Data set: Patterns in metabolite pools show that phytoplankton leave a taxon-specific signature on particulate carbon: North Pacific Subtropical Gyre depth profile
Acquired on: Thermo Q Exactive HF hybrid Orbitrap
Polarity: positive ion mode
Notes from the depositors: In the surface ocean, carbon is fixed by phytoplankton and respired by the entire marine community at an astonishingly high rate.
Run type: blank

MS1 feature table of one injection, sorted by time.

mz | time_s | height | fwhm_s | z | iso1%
130.087 | 235 | 4.1e5 | 1 | - | -
230.085 | 235 | 4.1e5 | 1 | - | -
110.061 | 235 | 3.0e5 | 1 | - | -
259.148 | 235 | 3.0e5 | 1 | - | -
96.045 | 235 | 2.4e5 | 1 | - | -
126.055 | 235 | 2.1e5 | 1 | - | -
217.107 | 235 | 1.6e5 | 2 | - | -
172.133 | 235 | 1.4e5 | 9 | - | -
183.078 | 235 | 1.3e5 | 3 | - | -
144.066 | 235 | 1.2e5 | 2 | - | -
170.118 | 235 | 8.9e4 | 7 | - | -
156.102 | 235 | 7.8e4 | 3 | - | -
143.034 | 235 | 7.4e4 | 4 | - | -
196.126 | 235 | 7.1e4 | 8 | - | -
171.102 | 235 | 6.8e4 | 17 | - | -
138.055 | 235 | 6.7e4 | 10 | - | -
132.102 | 235 | 6.1e4 | 8 | - | -
113.035 | 235 | 5.6e4 | 2 | - | -
111.081 | 235 | 5.1e4 | 4 | - | -
196.155 | 235 | 4.7e4 | 162 | - | -
227.164 | 237 | 4.9e4 | 13 | - | -
192.570 | 238 | 2.4e5 | 3 | 2 | 16
211.097 | 238 | 2.4e5 | 3 | 1 | 14
229.107 | 238 | 4.5e5 | 3 | 1 | 13
305.160 | 238 | 1.2e5 | 3 | - | -
348.202 | 238 | 6.6e4 | 3 | - | -
311.168 | 238 | 5.4e4 | 2 | - | -
363.213 | 238 | 4.9e4 | 3 | - | -
290.160 | 239 | 1.2e5 | 3 | - | -
200.557 | 239 | 7.2e4 | 3 | - | -
111.081 | 239 | 4.6e4 | 4 | - | -
123.046 | 239 | 4.6e4 | 9 | - | -
123.049 | 240 | 2.7e5 | 26 | - | -
303.144 | 240 | 8.3e4 | 4 | - | -
240.087 | 240 | 6.8e4 | 3 | - | -
342.153 | 240 | 5.2e5 | 3 | 1 | 15
365.229 | 240 | 2.2e5 | 3 | 1 | 19
306.191 | 241 | 3.7e5 | 4 | 1 | 13
243.123 | 241 | 3.3e5 | 4 | 1 | 12
278.160 | 241 | 8.9e4 | 3 | - | -
283.115 | 241 | 1.1e5 | 3 | - | -
153.055 | 241 | 4.9e4 | 10 | - | -
141.047 | 243 | 4.8e5 | 2 | 1 | 7
230.085 | 243 | 4.1e5 | 2 | - | -
171.102 | 243 | 5.5e4 | 3 | - | -
230.065 | 243 | 5.1e4 | 6 | - | -
327.142 | 244 | 4.7e5 | 4 | 1 | 14
111.021 | 244 | 2.9e5 | 9 | - | -
229.107 | 244 | 2.7e5 | 5 | 1 | 13
171.101 | 244 | 5.1e4 | 6 | - | -
211.097 | 245 | 1.6e5 | 5 | - | -
305.160 | 245 | 6.7e4 | 4 | - | -
323.190 | 245 | 6.3e4 | 4 | - | -
192.570 | 245 | 1.3e5 | 5 | - | -
322.186 | 246 | 4.9e5 | 4 | - | -
351.221 | 246 | 3.0e5 | 5 | 1 | 11
339.069 | 247 | 9.9e4 | 128 | - | -
171.102 | 247 | 6.5e4 | 6 | - | -
188.564 | 248 | 1.9e5 | 54 | - | -
476.307 | 248 | 1.8e5 | 3 | 1 | 23
338.181 | 248 | 1.6e5 | 3 | - | -
278.027 | 248 | 1.5e5 | 168 | - | -
216.097 | 248 | 1.1e5 | 17 | - | -
167.549 | 248 | 7.9e4 | 28 | - | -
459.281 | 248 | 5.4e4 | 3 | - | -
136.062 | 248 | 5.3e5 | 1 | - | -
141.047 | 248 | 3.5e5 | 1 | - | -
110.072 | 248 | 1.9e5 | 141 | - | -
144.138 | 248 | 9.6e4 | 7 | - | -
111.081 | 248 | 4.7e4 | 3 | - | -
343.137 | 248 | 2.1e5 | 3 | 1 | 20
366.213 | 248 | 1.3e5 | 3 | - | -
321.155 | 248 | 7.0e4 | 3 | - | -
303.144 | 249 | 9.9e4 | 6 | - | -
355.139 | 250 | 7.8e4 | 8 | - | -
390.176 | 250 | 5.5e4 | 8 | - | -
143.034 | 250 | 5.2e4 | 8 | - | -
345.155 | 250 | 7.0e4 | 4 | - | -
283.115 | 250 | 4.8e4 | 2 | - | -
306.191 | 251 | 1.4e5 | 3 | - | -
294.000 | 251 | 1.2e5 | 74 | - | -
542.245 | 251 | 8.6e4 | 9 | - | -
123.046 | 251 | 5.9e4 | 6 | - | -
368.228 | 251 | 4.6e4 | 3 | - | -
507.208 | 253 | 8.5e4 | 16 | - | -
252.080 | 254 | 3.3e5 | 2 | - | -
405.135 | 254 | 2.1e5 | 3 | - | -
382.150 | 254 | 2.0e5 | 3 | - | -
417.159 | 254 | 6.7e4 | 2 | - | -
231.567 | 254 | 6.3e4 | 3 | - | -
382.157 | 254 | 5.4e4 | 2 | - | -
467.106 | 254 | 4.9e4 | 1 | - | -
111.021 | 254 | 3.7e5 | 6 | - | -
384.162 | 254 | 2.4e5 | 3 | - | -
241.102 | 254 | 1.5e5 | 3 | 2 | 21
260.067 | 254 | 1.3e5 | 2 | - | -
504.302 | 254 | 6.5e4 | 2 | - | -
249.088 | 254 | 5.4e4 | 2 | - | -
468.245 | 255 | 8.7e4 | 3 | - | -
231.071 | 255 | 5.6e4 | 3 | - | -
441.217 | 255 | 1.2e5 | 3 | - | -
347.134 | 255 | 1.2e5 | 4 | - | -
423.187 | 255 | 7.7e4 | 4 | - | -
111.021 | 256 | 3.2e5 | 1 | - | -
214.115 | 257 | 4.7e4 | 10 | - | -
141.047 | 258 | 4.5e5 | 1 | - | -
126.055 | 258 | 9.3e4 | 2 | - | -
243.123 | 258 | 8.4e4 | 1 | - | -
231.116 | 258 | 3.2e5 | 1 | - | -
153.055 | 258 | 2.4e5 | 5 | - | -
130.123 | 258 | 6.1e4 | 3 | - | -
171.006 | 258 | 5.5e4 | 241 | - | -
113.035 | 258 | 5.3e4 | 2 | - | -
131.071 | 258 | 5.2e4 | 12 | - | -
179.093 | 259 | 7.1e4 | 10 | - | -
338.181 | 260 | 6.2e4 | 4 | - | -
370.208 | 260 | 3.8e5 | 3 | 1 | 17
366.213 | 260 | 8.7e4 | 4 | - | -
349.150 | 260 | 7.6e4 | 3 | - | -
375.163 | 260 | 7.4e4 | 3 | - | -
123.046 | 260 | 6.0e4 | 4 | - | -
371.132 | 260 | 1.7e5 | 3 | 1 | 19
474.255 | 260 | 1.6e5 | 3 | 1 | 21
366.176 | 260 | 1.2e5 | 3 | - | -
398.239 | 260 | 1.0e5 | 3 | - | -
428.213 | 260 | 8.7e4 | 3 | - | -
502.287 | 260 | 8.2e4 | 2 | - | -
479.211 | 260 | 6.7e4 | 3 | - | -
333.202 | 260 | 5.8e4 | 2 | - | -
456.245 | 260 | 5.6e4 | 2 | - | -
457.229 | 260 | 5.6e4 | 2 | - | -
353.181 | 260 | 5.4e4 | 3 | - | -
445.169 | 261 | 1.9e5 | 9 | 1 | 18
394.208 | 261 | 1.7e5 | 3 | 1 | 19
251.584 | 261 | 2.1e5 | 5 | 2 | 21
316.212 | 261 | 4.6e4 | 5 | - | -
156.991 | 262 | 1.9e5 | 66 | - | -
361.150 | 263 | 1.1e5 | 5 | 1 | 21
396.187 | 263 | 4.9e4 | 5 | - | -
123.046 | 264 | 5.9e4 | 4 | - | -
470.260 | 264 | 1.0e5 | 3 | - | -
136.062 | 265 | 5.4e5 | 1 | - | -
141.047 | 265 | 2.9e5 | 1 | - | -
127.039 | 265 | 2.3e5 | 1 | - | -
447.184 | 265 | 1.6e5 | 3 | 1 | 20
442.229 | 265 | 1.3e5 | 3 | - | -
407.192 | 265 | 5.6e4 | 3 | - | -
167.107 | 266 | 1.3e5 | 11 | - | -
111.021 | 266 | 3.5e5 | 5 | - | -
260.128 | 266 | 2.5e5 | 3 | 1 | 16
123.046 | 267 | 5.8e4 | 4 | - | -
320.171 | 267 | 7.0e4 | 5 | - | -
285.133 | 267 | 6.8e4 | 9 | - | -
303.144 | 267 | 5.6e4 | 4 | - | -
348.202 | 267 | 4.9e4 | 4 | - | -
520.334 | 269 | 9.8e4 | 2 | 1 | 22
308.207 | 269 | 9.0e4 | 3 | - | -
280.176 | 269 | 1.0e5 | 3 | - | -
263.149 | 269 | 7.6e4 | 3 | - | -
370.208 | 269 | 6.1e4 | 3 | - | -
111.021 | 270 | 3.2e5 | 2 | - | -
390.176 | 270 | 7.0e4 | 10 | - | -
123.046 | 271 | 8.3e4 | 2 | - | -
359.170 | 271 | 5.1e5 | 4 | 1 | 18
141.047 | 271 | 3.7e5 | 1 | - | -
231.116 | 271 | 2.5e5 | 1 | - | -
127.039 | 271 | 2.4e5 | 1 | - | -
228.581 | 271 | 7.7e4 | 5 | - | -
243.123 | 271 | 7.5e4 | 3 | - | -
177.128 | 271 | 7.1e4 | 3 | - | -
157.086 | 271 | 6.4e4 | 19 | - | -
175.097 | 271 | 5.3e4 | 4 | - | -
197.117 | 271 | 4.7e4 | 84 | - | -
168.123 | 271 | 4.7e4 | 3 | - | -
394.208 | 272 | 2.4e5 | 4 | 1 | 23
301.128 | 272 | 2.0e5 | 4 | 1 | 15
399.163 | 272 | 1.0e5 | 4 | - | -
377.181 | 272 | 9.1e4 | 7 | - | -
422.239 | 272 | 8.7e4 | 3 | - | -
283.118 | 272 | 5.6e4 | 12 | - | -
127.039 | 273 | 2.3e5 | 1 | - | -
110.061 | 273 | 1.1e5 | 1 | - | -
369.155 | 273 | 8.5e4 | 7 | - | -
316.212 | 274 | 6.7e4 | 6 | - | -
253.144 | 274 | 5.3e4 | 7 | - | -
347.170 | 274 | 5.3e4 | 3 | - | -
507.208 | 275 | 1.8e5 | 9 | 1 | 26
355.139 | 275 | 1.0e5 | 10 | - | -
216.096 | 275 | 8.6e4 | 21 | - | -
285.134 | 275 | 7.5e4 | 10 | - | -
340.260 | 275 | 6.9e4 | 3 | - | -
249.133 | 275 | 6.6e4 | 4 | - | -
380.192 | 275 | 6.3e4 | 3 | - | -
410.239 | 275 | 5.6e4 | 3 | - | -
111.021 | 275 | 3.2e5 | 4 | - | -
303.144 | 275 | 2.2e5 | 3 | - | -
143.040 | 275 | 2.2e5 | 257 | - | -
180.054 | 275 | 2.1e5 | 3 | 2 | 13
382.207 | 275 | 1.7e5 | 3 | 1 | 18
156.991 | 275 | 1.6e5 | 4 | - | -
364.197 | 275 | 1.1e5 | 3 | - | -
111.541 | 275 | 9.1e4 | 7 | - | -
357.116 | 275 | 8.1e4 | 3 | - | -
352.160 | 275 | 6.3e4 | 3 | - | -
354.116 | 275 | 5.5e4 | 2 | - | -
200.568 | 275 | 5.1e4 | 3 | - | -
359.110 | 275 | 4.9e4 | 3 | - | -
396.223 | 276 | 3.8e5 | 3 | 1 | 17
401.179 | 276 | 2.2e5 | 3 | 1 | 17
424.254 | 276 | 2.1e5 | 2 | 1 | 21
361.186 | 276 | 1.3e5 | 3 | - | -
111.021 | 276 | 3.5e5 | 4 | - | -
477.197 | 276 | 2.6e5 | 11 | 1 | 23
387.165 | 276 | 1.7e5 | 4 | 1 | 20
512.235 | 276 | 1.6e5 | 10 | 1 | 27
495.208 | 276 | 1.1e5 | 10 | - | -
422.202 | 276 | 1.1e5 | 4 | - | -
123.046 | 276 | 7.1e4 | 8 | - | -
156.991 | 277 | 1.7e5 | 15 | - | -
340.197 | 278 | 1.2e5 | 3 | - | -
345.152 | 278 | 5.8e4 | 3 | - | -
517.190 | 278 | 5.0e4 | 11 | - | -
368.228 | 278 | 4.8e4 | 2 | - | -
524.235 | 280 | 2.4e5 | 9 | 1 | 26
529.190 | 280 | 7.2e4 | 6 | - | -
287.594 | 280 | 4.8e4 | 12 | - | -
111.021 | 280 | 3.0e5 | 4 | - | -
390.213 | 280 | 1.2e5 | 3 | - | -
327.144 | 280 | 5.8e4 | 4 | - | -
384.223 | 280 | 4.9e4 | 2 | - | -
108.045 | 281 | 6.9e4 | 5 | - | -
488.271 | 282 | 2.3e5 | 3 | 1 | 22
184.097 | 282 | 8.0e4 | 4 | - | -
516.302 | 282 | 6.4e4 | 4 | - | -
471.244 | 282 | 5.8e4 | 3 | - | -
493.226 | 283 | 5.4e4 | 3 | - | -
287.149 | 283 | 1.5e5 | 1 | - | -
357.155 | 283 | 8.4e4 | 9 | - | -
321.155 | 283 | 1.2e5 | 3 | - | -
123.046 | 283 | 6.4e4 | 2 | - | -
338.181 | 284 | 2.9e5 | 3 | 1 | 16
136.062 | 284 | 3.2e5 | 1 | - | -
141.047 | 284 | 2.3e5 | 1 | - | -
396.223 | 284 | 7.5e4 | 2 | - | -
313.126 | 285 | 4.7e5 | 3 | 1 | 13
308.171 | 285 | 4.0e5 | 3 | 1 | 13
291.144 | 285 | 1.9e5 | 2 | - | -
99.045 | 285 | 1.4e5 | 4 | - | -
297.152 | 285 | 5.2e4 | 3 | - | -
157.086 | 285 | 4.9e4 | 6 | - | -
273.133 | 285 | 4.7e4 | 2 | - | -
364.233 | 285 | 3.2e5 | 3 | 1 | 23
301.165 | 286 | 1.7e5 | 2 | 1 | 17
243.123 | 286 | 1.0e5 | 3 | - | -
341.157 | 286 | 9.4e4 | 3 | - | -
111.021 | 286 | 3.0e5 | 3 | - | -
166.080 | 286 | 1.2e5 | 3 | - | -
327.144 | 287 | 4.6e4 | 5 | - | -
392.192 | 287 | 6.6e4 | 4 | - | -
396.223 | 288 | 1.1e5 | 3 | - | -
390.213 | 288 | 6.8e4 | 4 | - | -
401.179 | 288 | 6.8e4 | 2 | - | -
424.255 | 288 | 6.5e4 | 2 | - | -
420.223 | 288 | 4.8e4 | 3 | - | -
123.046 | 289 | 7.5e4 | 10 | - | -
293.594 | 289 | 7.4e4 | 9 | 2 | 31
431.155 | 289 | 5.0e4 | 10 | - | -
320.171 | 289 | 6.4e4 | 3 | - | -
303.144 | 289 | 4.6e4 | 3 | - | -
216.094 | 290 | 7.0e4 | 39 | - | -
317.160 | 290 | 5.0e4 | 4 | - | -
470.260 | 290 | 9.8e4 | 3 | - | -
361.150 | 290 | 4.7e4 | 4 | - | -
419.192 | 290 | 2.6e5 | 4 | 1 | 21
442.229 | 290 | 2.6e5 | 3 | 1 | 20
407.192 | 290 | 8.4e4 | 3 | - | -
329.160 | 290 | 8.1e4 | 3 | - | -
437.202 | 290 | 6.8e4 | 3 | - | -
392.228 | 291 | 2.0e5 | 3 | 1 | 20
447.184 | 291 | 1.4e5 | 3 | - | -
454.229 | 291 | 1.3e5 | 4 | 1 | 23
369.152 | 291 | 7.0e4 | 4 | - | -
364.197 | 291 | 6.9e4 | 3 | - | -
431.192 | 291 | 7.1e4 | 13 | - | -
466.229 | 291 | 5.9e4 | 11 | - | -
135.097 | 291 | 2.8e5 | 1 | - | -
134.090 | 292 | 2.1e5 | 1 | - | -
466.265 | 292 | 8.6e4 | 7 | 1 | 25
364.233 | 293 | 2.0e5 | 5 | 1 | 16
301.165 | 293 | 1.2e5 | 5 | - | -
341.157 | 293 | 8.3e4 | 6 | - | -
243.123 | 293 | 6.6e4 | 6 | - | -
403.197 | 293 | 5.8e4 | 9 | - | -
151.558 | 293 | 5.7e4 | 7 | - | -
396.223 | 293 | 4.8e4 | 2 | - | -
172.071 | 293 | 8.1e4 | 7 | - | -
315.144 | 293 | 1.2e5 | 5 | - | -
111.021 | 294 | 3.0e5 | 2 | - | -
180.094 | 294 | 2.5e5 | 8 | - | -
237.083 | 294 | 6.2e4 | 7 | - | -
301.102 | 294 | 5.6e4 | 7 | - | -
225.053 | 294 | 5.3e4 | 4 | - | -
182.108 | 294 | 4.6e5 | 7 | 1 | 10
489.197 | 294 | 3.2e5 | 13 | 1 | 24
317.075 | 294 | 1.9e5 | 6 | - | -
197.097 | 294 | 5.1e4 | 7 | - | -
134.090 | 295 | 5.5e5 | 7 | - | -
151.055 | 295 | 4.4e5 | 7 | 2 | 11
133.084 | 295 | 2.6e5 | 7 | - | -
180.096 | 295 | 1.9e5 | 7 | - | -
265.055 | 295 | 8.3e4 | 8 | - | -
277.056 | 295 | 5.4e4 | 7 | - | -
281.027 | 295 | 5.1e4 | 6 | - | -
440.171 | 295 | 4.7e4 | 6 | - | -
306.081 | 295 | 1.6e5 | 7 | 1 | 16
136.103 | 295 | 1.5e5 | 8 | - | -
459.185 | 295 | 7.6e4 | 13 | - | -
160.060 | 295 | 5.4e4 | 6 | - | -
197.020 | 295 | 5.0e4 | 4 | - | -
438.234 | 295 | 5.5e4 | 8 | - | -
320.207 | 295 | 4.7e4 | 3 | - | -
171.065 | 296 | 5.5e4 | 8 | - | -
420.223 | 296 | 4.9e4 | 5 | - | -
417.176 | 297 | 1.7e5 | 8 | 1 | 20
452.213 | 297 | 9.7e4 | 7 | - | -
141.107 | 297 | 5.7e4 | 5 | - | -
111.021 | 297 | 3.2e5 | 7 | - | -
123.046 | 298 | 7.6e4 | 3 | - | -
329.159 | 298 | 5.3e4 | 7 | - | -
151.092 | 299 | 3.6e5 | 11 | - | -
392.228 | 299 | 9.4e4 | 5 | - | -
111.021 | 299 | 3.0e5 | 2 | - | -
396.223 | 299 | 2.4e5 | 3 | 1 | 17
424.255 | 299 | 1.6e5 | 2 | 1 | 23
401.179 | 299 | 1.4e5 | 2 | - | -
361.186 | 299 | 1.2e5 | 3 | 1 | 20
521.224 | 300 | 5.7e4 | 16 | - | -
324.202 | 300 | 3.1e5 | 3 | 1 | 16
352.233 | 300 | 9.8e4 | 3 | - | -
307.175 | 300 | 5.5e4 | 3 | - | -
277.112 | 301 | 9.8e4 | 3 | - | -
362.218 | 301 | 9.2e4 | 3 | - | -
299.149 | 301 | 5.5e4 | 3 | - | -
177.055 | 301 | 5.8e4 | 5 | - | -
111.021 | 301 | 3.3e5 | 3 | - | -
428.250 | 302 | 8.0e4 | 2 | - | -
375.165 | 302 | 4.9e4 | 6 | - | -
155.060 | 303 | 7.5e4 | 5 | - | -
357.155 | 303 | 7.3e4 | 4 | - | -
546.276 | 303 | 4.8e4 | 3 | - | -
175.573 | 303 | 8.3e4 | 4 | - | -
309.112 | 303 | 4.9e4 | 5 | - | -
382.208 | 303 | 9.3e4 | 5 | - | -
596.256 | 303 | 6.5e4 | 22 | - | -
284.058 | 303 | 5.6e4 | 5 | - | -
221.060 | 303 | 4.6e4 | 5 | - | -
331.209 | 304 | 5.7e4 | 6 | - | -
326.254 | 304 | 4.6e4 | 5 | - | -
309.227 | 304 | 1.0e5 | 7 | 1 | 18
561.218 | 304 | 6.8e4 | 21 | - | -
281.102 | 304 | 6.2e4 | 3 | - | -
299.113 | 304 | 4.7e4 | 4 | - | -
443.192 | 305 | 1.3e5 | 11 | 1 | 27
385.150 | 305 | 9.2e4 | 8 | - | -
408.187 | 305 | 7.1e4 | 3 | - | -
579.229 | 305 | 6.1e4 | 23 | - | -
478.229 | 306 | 1.9e5 | 10 | 1 | 22
461.202 | 306 | 1.9e5 | 6 | 1 | 24
373.150 | 306 | 1.1e5 | 4 | 1 | 18
270.591 | 306 | 6.7e4 | 7 | - | -
672.308 | 306 | 6.6e4 | 9 | 1 | 31
655.282 | 306 | 5.9e4 | 9 | - | -
483.184 | 306 | 5.6e4 | 10 | - | -
245.139 | 307 | 6.7e4 | 3 | - | -
362.218 | 307 | 5.9e4 | 3 | - | -
408.223 | 307 | 5.4e4 | 10 | - | -
466.265 | 307 | 5.4e4 | 2 | - | -
227.128 | 307 | 4.9e4 | 4 | - | -
141.047 | 307 | 3.9e5 | 1 | - | -
127.039 | 307 | 1.8e5 | 1 | - | -
502.286 | 308 | 1.1e5 | 3 | - | -
373.186 | 308 | 7.1e4 | 6 | - | -
156.991 | 308 | 1.8e5 | 12 | - | -
123.046 | 308 | 7.9e4 | 10 | - | -
637.271 | 309 | 7.3e4 | 10 | - | -
338.124 | 309 | 6.0e4 | 4 | - | -
111.021 | 309 | 3.5e5 | 7 | - | -
352.197 | 309 | 7.4e4 | 3 | - | -
396.223 | 309 | 5.7e4 | 3 | - | -
123.041 | 309 | 4.2e5 | 1 | - | -
180.073 | 309 | 7.2e4 | 4 | - | -
141.051 | 309 | 6.6e4 | 2 | - | -
371.170 | 309 | 5.1e4 | 11 | - | -
175.573 | 309 | 4.7e4 | 2 | - | -
371.132 | 310 | 1.9e5 | 3 | 1 | 16
231.116 | 310 | 1.8e5 | 1 | - | -
505.226 | 310 | 1.2e5 | 3 | - | -
136.103 | 310 | 5.3e4 | 3 | - | -
366.176 | 310 | 2.3e5 | 2 | - | -
500.271 | 310 | 1.4e5 | 2 | 1 | 24
